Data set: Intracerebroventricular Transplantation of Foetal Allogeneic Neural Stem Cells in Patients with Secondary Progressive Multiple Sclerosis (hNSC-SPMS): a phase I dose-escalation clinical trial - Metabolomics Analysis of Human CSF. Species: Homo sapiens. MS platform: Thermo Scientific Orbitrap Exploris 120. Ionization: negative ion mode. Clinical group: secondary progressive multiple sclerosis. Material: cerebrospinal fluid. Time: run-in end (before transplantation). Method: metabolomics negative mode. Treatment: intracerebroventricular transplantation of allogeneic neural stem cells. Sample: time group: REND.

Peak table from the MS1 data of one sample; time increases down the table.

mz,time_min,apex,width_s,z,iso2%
150.0092,2.86,3.7e5,1,-,-
114.9493,2.86,1.9e5,5,-,-
141.0169,2.86,1.3e6,3,-,-
225.0619,2.86,1.2e6,2,-,-
317.0723,2.86,1.1e6,2,-,-
285.0653,2.86,7.0e5,2,-,-
568.0887,2.86,6.5e5,2,-,-
227.0221,2.86,6.2e5,1,-,-
93.0013,2.86,6.1e5,2,-,-
431.0328,2.86,5.7e5,2,-,-
359.0839,2.86,5.7e5,1,-,-
597.0807,2.86,4.9e5,3,-,-
275.0543,2.86,4.9e5,3,-,-
155.0018,2.86,4.4e5,4,-,-
625.1661,2.86,4.3e5,1,-,-
569.0848,2.86,3.0e5,1,-,-
285.0831,2.86,3.0e5,2,-,-
173.0251,2.86,2.8e5,1,-,-
317.0549,2.86,2.0e5,1,-,-
74.9908,2.87,1.3e6,2,-,-
567.0883,2.87,1.1e6,2,-,-
315.0582,2.87,1.0e6,2,-,-
136.8631,2.87,5.8e5,4,-,-
74.9900,2.87,4.1e5,2,-,-
127.0012,2.87,3.6e5,3,-,-
571.5127,2.87,3.6e5,2,-,-
118.9182,2.87,3.0e5,3,-,-
316.0576,2.87,1.8e5,1,-,-
300.0258,2.87,6.4e5,2,-,-
859.0910,2.87,3.5e5,2,-,-
858.0930,2.87,3.5e5,2,-,-
151.0065,2.87,3.4e5,2,-,-
873.1831,2.87,3.2e5,4,-,-
82.9542,2.87,2.0e5,5,-,-
703.3406,2.87,1.3e6,1,1,-
504.1217,2.87,9.3e5,2,1,-
551.1479,2.87,6.0e5,1,-,-
725.1049,2.87,2.8e5,3,-,-
135.9710,2.87,2.6e5,3,-,-
599.0788,2.87,2.1e5,2,-,-
671.1539,2.88,1.1e6,1,-,-
511.1152,2.88,9.0e5,1,-,-
611.1330,2.88,8.6e5,1,1,-
723.1074,2.88,4.4e5,2,-,-
99.9258,2.88,3.9e5,5,-,-
857.0928,2.88,3.6e5,3,-,-
135.8948,2.88,2.9e5,4,-,-
931.1307,2.88,2.9e5,3,1,-
112.9881,2.88,2.7e5,4,-,-
930.1341,2.88,3.0e5,2,-,-
450.0431,2.88,2.7e5,2,-,-
93.0207,2.88,2.2e5,4,-,-
65.0145,2.89,3.1e5,5,-,-
301.0233,2.89,2.8e5,4,-,-
731.0663,2.89,5.8e5,1,1,-
88.0040,2.89,2.3e5,9,-,-
519.3907,2.90,6.5e5,2,1,-
449.2578,2.90,6.2e5,2,-,-
283.2643,2.90,6.0e5,4,1,-
89.0244,2.90,4.7e5,2,-,-
804.1061,2.90,3.2e5,4,-,-
593.3730,2.90,3.2e5,4,1,-
845.6162,2.90,3.1e5,2,-,-
136.8632,2.90,2.7e5,1,-,-
465.3073,2.90,2.7e5,1,-,-
611.3838,2.90,2.7e5,2,-,-
611.3288,2.90,1.9e5,1,-,-
821.1163,2.90,1.9e5,2,-,-
121.0295,2.90,1.7e5,3,-,-
806.1039,2.90,1.6e5,5,-,-
817.1578,2.90,1.6e5,3,-,-
281.2487,2.90,1.6e5,2,-,-
469.2831,2.90,1.2e5,3,-,-
473.3852,2.90,8.3e5,2,1,-
533.3519,2.90,8.2e5,3,-,-
701.5214,2.90,7.8e5,2,1,-
392.2993,2.90,6.4e5,2,-,-
253.2172,2.90,4.9e5,3,-,-
407.2658,2.90,4.5e5,2,1,-
613.5413,2.90,4.3e5,2,1,-
585.5104,2.90,3.8e5,2,-,-
803.6622,2.90,3.6e5,2,1,-
583.4943,2.90,3.5e5,2,-,-
701.5941,2.90,2.9e5,2,-,-
846.6206,2.90,2.8e5,2,-,-
702.5969,2.90,2.7e5,2,-,-
700.5288,2.90,2.1e5,2,1,-
551.3625,2.90,1.8e5,1,-,-
618.4843,2.90,1.7e5,2,-,-
163.0401,2.90,1.6e5,3,-,-
728.5601,2.90,1.1e5,2,-,-
627.5206,2.91,5.8e5,1,1,-
701.5026,2.91,3.2e5,1,1,-
557.4787,2.91,2.1e5,2,-,-
242.1761,2.91,9.4e4,2,-,-
726.5443,2.91,9.2e4,2,-,-
427.2003,2.91,3.8e5,1,-,-
537.0778,2.91,2.6e5,1,-,-
586.5138,2.91,2.0e5,2,-,-
298.1564,2.91,9.9e4,6,-,-
